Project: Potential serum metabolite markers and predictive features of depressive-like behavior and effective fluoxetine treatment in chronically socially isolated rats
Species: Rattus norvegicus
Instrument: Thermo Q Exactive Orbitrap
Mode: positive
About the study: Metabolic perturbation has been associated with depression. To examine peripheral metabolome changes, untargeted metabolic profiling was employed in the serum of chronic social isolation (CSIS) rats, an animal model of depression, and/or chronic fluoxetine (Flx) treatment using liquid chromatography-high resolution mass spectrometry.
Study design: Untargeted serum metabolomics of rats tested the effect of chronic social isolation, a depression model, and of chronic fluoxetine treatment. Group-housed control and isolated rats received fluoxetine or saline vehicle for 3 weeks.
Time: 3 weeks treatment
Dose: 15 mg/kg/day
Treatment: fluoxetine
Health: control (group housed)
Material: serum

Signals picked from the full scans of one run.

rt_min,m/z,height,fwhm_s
20.06,227.0445,4.2e4,36
20.06,312.9421,3.9e4,50
20.06,207.9888,3.8e4,30
20.06,200.0337,3.7e4,50
20.06,123.0487,3.6e4,43
20.06,241.0490,3.2e4,43
20.06,143.0105,3.1e4,40
20.06,200.0225,3.0e4,33
20.06,81.5201,2.8e4,33
20.06,157.1332,2.6e4,53
20.06,190.9788,2.4e4,20
20.06,323.9302,2.4e4,30
20.06,175.0023,2.3e4,27
20.06,98.9747,2.2e4,23
20.11,180.0440,2.6e5,36
20.11,296.9698,2.0e5,23
20.11,193.9733,1.8e5,46
20.11,174.1597,1.1e5,20
20.11,213.0178,1.0e5,33
20.11,255.9432,7.6e4,27
20.11,168.0098,6.8e4,40
20.11,371.3144,6.6e4,538
20.11,212.0318,6.1e4,40
20.11,84.9591,5.9e4,43
20.11,228.2318,5.3e4,373
20.11,340.9959,5.1e4,33
20.11,143.9965,4.7e4,36
20.11,125.9813,3.4e4,30
20.11,326.9301,3.2e4,27
20.11,165.0463,3.1e4,228
20.11,184.0025,3.1e4,43
20.11,269.9589,2.6e4,26
20.11,102.5353,2.5e4,36
20.11,167.0030,2.5e4,27
20.11,182.0250,2.1e4,13
20.11,199.0385,2.0e4,23
20.17,222.0545,2.9e5,36
20.17,227.0333,1.6e5,36
20.17,185.0233,8.2e4,36
20.17,167.0199,6.3e4,30
